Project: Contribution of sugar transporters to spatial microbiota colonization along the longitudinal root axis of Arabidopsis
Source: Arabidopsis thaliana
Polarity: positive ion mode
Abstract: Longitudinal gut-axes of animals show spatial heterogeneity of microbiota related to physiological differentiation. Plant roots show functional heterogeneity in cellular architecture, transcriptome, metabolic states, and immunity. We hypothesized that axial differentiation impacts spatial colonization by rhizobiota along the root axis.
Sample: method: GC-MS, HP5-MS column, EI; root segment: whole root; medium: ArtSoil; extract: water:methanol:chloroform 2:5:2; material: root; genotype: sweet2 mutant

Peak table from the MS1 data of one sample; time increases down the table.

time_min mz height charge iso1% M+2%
19.51 157.0 2.6e3 - - -
19.51 283.0 2.2e3 - - -
19.52 218.1 1.4e4 - - -
19.52 246.1 1.1e4 1 27 13
19.52 232.1 8.8e3 1 25 12
19.52 345.2 5.1e3 1 38 24
19.52 295.1 4.9e3 1 31 24
19.52 128.0 3.9e3 - - -
19.52 355.1 3.9e3 - - -
19.52 373.2 3.4e3 - - -
19.52 260.1 3.1e3 - - -
19.52 220.1 2.6e3 - - -
19.52 100.0 2.3e3 - - -
19.52 258.0 2.3e3 - - -
19.52 70.0 2.3e3 - - -
19.52 68.0 2.3e3 - - -
19.52 273.1 3.3e3 - - -
19.56 219.1 5.5e3 - - -
19.58 117.0 1.0e4 1 14 -
19.58 129.0 5.6e3 - - -
19.58 145.0 5.3e3 - - -
19.59 397.3 9.4e3 1 37 11
19.59 132.1 6.3e3 - - -
19.59 412.4 2.3e3 - - -
19.66 204.1 8.6e3 - - -
19.76 227.1 2.5e3 1 23 -
19.76 129.1 9.3e3 - - -
19.96 109.0 1.1e4 1 15 -
19.96 113.0 1.0e4 - - -
19.96 153.0 7.4e3 - - -
19.96 256.1 4.3e3 - - -
19.96 184.0 4.2e3 - - -
19.96 278.1 3.5e3 - - -
19.96 182.0 2.4e3 - - -
19.96 232.1 1.9e4 - - -
19.96 233.1 1.8e4 - - -
19.96 183.0 1.7e4 - - -
19.96 101.0 1.7e4 - - -
19.96 69.0 1.6e4 - - -
19.96 227.1 1.4e4 - - -
19.96 145.1 1.4e4 - - -
19.96 163.0 1.3e4 1 19 15
19.96 142.0 1.3e4 - - -
19.96 177.0 1.2e4 1 21 16
19.96 307.1 1.2e4 1 34 15
19.96 292.1 1.1e4 - - -
19.96 81.0 1.1e4 - - -
19.96 173.0 1.1e4 1 22 -
19.96 175.0 1.0e4 1 18 -
19.96 89.0 1.0e4 1 14 -
19.96 127.0 1.0e4 - - -
19.96 141.0 1.0e4 - - -
19.96 102.1 9.8e3 - - -
19.96 201.1 9.8e3 - - -
19.96 116.0 9.2e3 - - -
19.96 255.1 9.2e3 - - -
19.96 115.0 8.8e3 - - -
19.96 156.1 8.0e3 - - -
19.96 161.0 7.9e3 1 21 -
19.96 242.1 7.6e3 - - -
19.96 289.1 7.4e3 - - -
19.96 139.0 7.0e3 - - -
19.96 464.2 6.9e3 1 49 -
19.96 181.0 6.7e3 - - -
19.96 151.0 6.6e3 1 16 -
19.96 294.1 6.6e3 - - -
19.96 202.0 6.3e3 - - -
19.96 187.1 6.0e3 - - -
19.96 234.1 5.7e3 - - -
19.96 185.0 5.2e3 - - -
19.96 228.1 5.1e3 - - -
19.96 167.0 5.0e3 - - -
19.96 277.1 5.0e3 - - -
19.96 87.0 5.0e3 - - -
19.96 275.1 4.7e3 1 26 -
19.96 99.0 4.6e3 - - -
19.96 467.2 4.3e3 - - -
19.96 83.0 4.1e3 - - -
19.96 111.0 4.0e3 - - -
19.96 67.0 3.3e3 - - -
19.96 329.0 3.2e3 - - -
19.96 140.0 3.2e3 - - -
19.96 114.0 3.1e3 - - -
19.96 239.0 3.0e3 - - -
19.96 61.0 2.6e3 1 12 -
19.96 393.1 2.5e3 1 37 -
19.96 310.1 2.3e3 - - -
19.96 70.0 2.3e3 - - -
19.96 241.1 2.0e4 - - -
19.96 293.1 1.8e4 - - -
19.96 435.2 1.8e4 - - -
19.96 199.0 1.3e4 1 21 -
19.96 317.1 1.3e4 - - -
19.96 415.0 1.2e4 - - -
19.96 401.0 1.1e4 1 40 -
19.96 265.0 1.1e4 1 30 -
19.96 303.1 1.0e4 - - -
19.96 327.0 1.0e4 1 33 -
19.96 343.0 8.4e3 1 31 -
19.96 318.1 8.1e3 - - -
